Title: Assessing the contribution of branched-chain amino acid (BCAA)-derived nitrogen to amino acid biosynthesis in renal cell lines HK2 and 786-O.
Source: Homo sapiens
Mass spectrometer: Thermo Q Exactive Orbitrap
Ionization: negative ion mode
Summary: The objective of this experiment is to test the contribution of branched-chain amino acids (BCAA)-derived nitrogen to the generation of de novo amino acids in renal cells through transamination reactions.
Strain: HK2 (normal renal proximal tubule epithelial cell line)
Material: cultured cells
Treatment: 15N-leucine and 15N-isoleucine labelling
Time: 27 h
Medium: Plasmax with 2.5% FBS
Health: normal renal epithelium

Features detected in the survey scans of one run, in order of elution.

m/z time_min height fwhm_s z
146.965 8.23 3.9e5 32 -
254.881 8.23 1.6e5 50 -
332.858 8.23 7.8e4 31 -
330.860 8.23 7.8e4 38 -
272.882 8.25 2.6e5 64 -
94.993 8.25 6.1e4 9 -
334.895 8.27 1.9e5 42 -
96.984 8.27 8.6e4 91 -
206.949 8.27 8.3e4 50 -
228.931 8.29 3.4e5 56 -
90.971 8.29 3.1e5 60 -
96.977 8.29 2.6e5 113 -
294.903 8.29 1.5e5 50 -
140.919 8.29 8.8e4 59 -
174.961 8.29 7.1e4 41 -
268.923 8.29 5.8e4 41 -
170.996 8.31 3.8e5 48 -
162.959 8.31 2.6e5 57 -
292.891 8.31 7.8e4 57 -
192.911 8.31 6.1e4 51 -
400.867 8.33 1.1e5 45 -
252.883 8.35 1.6e5 50 -
114.056 8.37 5.7e5 34 -
136.891 8.37 4.3e5 5 -
95.980 8.37 3.6e5 18 -
275.053 8.37 3.1e5 19 -
216.035 8.37 2.7e5 37 1
246.056 8.37 1.8e5 4 -
146.045 8.37 1.3e5 6 -
166.050 8.37 9.9e4 230 -
277.050 8.37 9.8e4 27 -
346.878 8.37 7.3e4 9 -
89.024 8.40 3.8e5 9 -
222.914 8.40 5.5e4 35 -
125.900 8.42 7.4e5 67 -
80.917 8.42 1.9e5 24 -
184.967 8.42 1.6e5 77 -
205.159 8.42 1.5e5 197 -
132.923 8.42 1.0e5 103 -
131.046 8.42 9.6e4 23 -
312.913 8.44 7.4e4 41 -
280.028 8.46 7.0e4 19 -
138.019 8.50 6.2e5 18 -
90.971 8.50 3.3e5 9 -
178.815 8.50 3.0e5 69 -
85.029 8.50 2.2e5 27 -
94.993 8.50 7.6e4 6 -
239.076 8.50 7.0e4 39 -
116.928 8.52 6.5e5 50 -
135.045 8.52 2.2e5 85 -
176.817 8.52 1.8e5 75 -
195.060 8.52 5.7e4 13 -
78.919 8.54 1.5e5 9 -
180.812 8.54 1.3e5 65 -
219.185 8.54 8.5e4 35 -
92.021 8.54 8.1e4 186 -
140.978 8.54 7.8e4 67 -
302.072 8.54 7.7e4 38 -
218.032 8.56 8.0e4 37 -
94.993 8.59 6.2e4 5 -
105.936 8.63 2.0e5 18 -
80.917 8.63 1.8e5 13 -
89.024 8.65 6.0e5 22 -
96.969 8.65 5.2e5 10 -
101.024 8.65 3.2e5 25 -
119.035 8.65 2.0e5 24 -
149.045 8.65 8.8e4 56 -
211.001 8.65 7.8e4 18 -
138.019 8.67 6.7e5 37 -
116.928 8.67 6.4e5 11 -
180.059 8.67 5.7e4 28 -
105.936 8.69 2.9e5 6 -
351.961 8.71 7.8e4 11 -
285.989 8.73 1.2e5 13 -
265.147 8.73 8.8e4 113 -
118.063 8.73 6.3e4 5 -
303.054 8.75 1.0e5 10 -
349.161 8.75 6.7e4 35 -
409.018 8.75 6.4e4 11 -
203.028 8.78 4.6e5 13 -
245.996 8.78 1.4e5 14 -
116.934 8.78 1.0e5 179 -
180.025 8.78 9.5e4 11 -
219.163 8.78 8.9e4 9 -
343.046 8.78 5.6e4 9 -
90.971 8.80 3.8e5 31 -
76.970 8.80 2.5e5 31 -
358.135 8.80 1.3e5 14 -
202.033 8.80 1.1e5 15 -
194.081 8.80 1.0e5 187 -
387.036 8.80 7.0e4 10 -
422.112 8.80 5.3e4 6 -
369.992 8.82 4.0e5 15 1
118.046 8.82 2.3e5 16 -
158.043 8.82 2.2e5 15 -
294.012 8.82 1.8e5 16 -
118.064 8.82 1.7e5 8 -
118.040 8.82 1.3e5 5 -
290.087 8.82 1.1e5 19 -
118.045 8.82 1.0e5 18 -
294.020 8.82 7.3e4 10 -
196.028 8.82 7.1e4 5 -
219.207 8.82 5.3e4 20 -
89.024 8.84 5.9e5 5 -
126.003 8.84 4.8e5 5 -
135.045 8.84 2.6e5 523 -
300.129 8.84 2.3e5 15 -
168.049 8.84 9.6e4 173 -
281.072 8.84 9.4e4 9 -
177.091 8.84 9.3e4 192 -
174.008 8.84 6.8e4 13 -
264.160 8.84 6.6e4 103 -
200.053 8.84 6.5e4 11 -
99.056 8.84 5.4e4 23 -
94.993 8.86 7.9e4 15 -
140.032 8.86 7.1e4 13 -
114.901 8.86 7.0e4 40 -
293.014 8.88 2.5e5 16 -
328.124 8.88 1.0e5 11 -
287.029 8.88 8.4e4 10 -
383.113 8.88 8.4e4 16 -
351.982 8.88 8.1e4 16 -
327.021 8.88 7.9e4 13 -
113.060 8.88 7.2e4 104 -
428.068 8.88 6.6e4 8 -
79.956 8.88 6.0e4 5 -
308.098 8.90 4.6e5 16 1
118.038 8.90 1.3e5 11 -
124.121 8.90 1.1e5 5 -
412.043 8.90 9.2e4 8 -
118.063 8.90 7.6e4 15 -
434.024 8.90 6.7e4 10 -
127.040 8.90 5.6e4 98 -
208.984 8.92 7.2e5 27 -
417.187 8.92 3.2e5 47 -
364.091 8.92 1.2e5 20 -
219.163 8.92 9.1e4 67 -
221.149 8.92 8.2e4 106 -
86.024 8.92 7.0e4 14 -
581.020 8.92 6.4e4 6 -
149.060 8.92 6.2e4 101 -
124.002 8.94 5.5e5 5 -
126.011 8.94 3.9e5 6 1
105.936 8.94 3.7e5 10 -
114.936 8.94 2.1e5 116 -
124.019 8.94 1.6e5 19 -
79.956 8.94 1.1e5 20 -
118.065 8.94 7.6e4 14 -
334.080 8.96 9.9e4 13 -
123.989 8.96 9.7e4 8 -
223.133 8.96 8.0e4 186 -
129.092 8.98 5.1e5 100 -
98.967 8.98 4.5e5 5 -
79.957 8.98 3.3e5 15 -
207.989 8.98 1.9e5 19 -
124.121 8.98 1.6e5 5 -
145.123 8.98 1.5e5 195 -
239.059 8.98 1.2e5 205 -
507.148 8.98 6.6e4 16 -
273.007 8.98 6.0e4 15 -
286.977 8.98 5.9e4 18 -
125.006 9.00 6.6e5 19 -
272.999 9.00 3.5e5 20 -
134.894 9.00 2.3e5 5 -
183.081 9.00 1.4e5 6 -
335.094 9.00 1.4e5 20 -
457.992 9.00 1.1e5 18 -
106.980 9.00 9.6e4 19 -
94.993 9.00 8.4e4 10 -
690.010 9.00 7.8e4 13 -
126.905 9.00 7.8e4 129 -
396.017 9.00 6.8e4 11 -
306.085 9.00 5.7e4 15 -
236.173 9.03 3.0e5 613 -
543.014 9.03 2.3e5 14 -
299.968 9.03 2.1e5 20 -
216.830 9.03 1.9e5 140 -
367.104 9.03 1.8e5 38 1
564.996 9.03 1.7e5 16 1
382.047 9.03 1.5e5 18 -
278.980 9.03 1.1e5 29 -
223.027 9.03 1.1e5 193 -
499.050 9.03 9.4e4 10 -
668.027 9.03 8.4e4 10 -
523.963 9.03 7.1e4 19 -
646.046 9.03 7.0e4 8 -
401.945 9.03 5.6e4 6 -
89.024 9.05 5.3e5 6 -
163.999 9.05 5.0e5 18 -
417.999 9.05 2.8e5 16 -
76.970 9.05 2.6e5 8 -
357.939 9.05 1.3e5 14 -
711.992 9.05 1.1e5 11 -
361.006 9.05 9.7e4 20 -
418.190 9.05 8.1e4 34 -
94.029 9.05 7.3e4 33 -
419.202 9.05 6.1e4 16 -
435.915 9.05 5.9e4 6 -
219.141 9.05 5.4e4 37 -
375.949 9.07 8.1e5 19 1
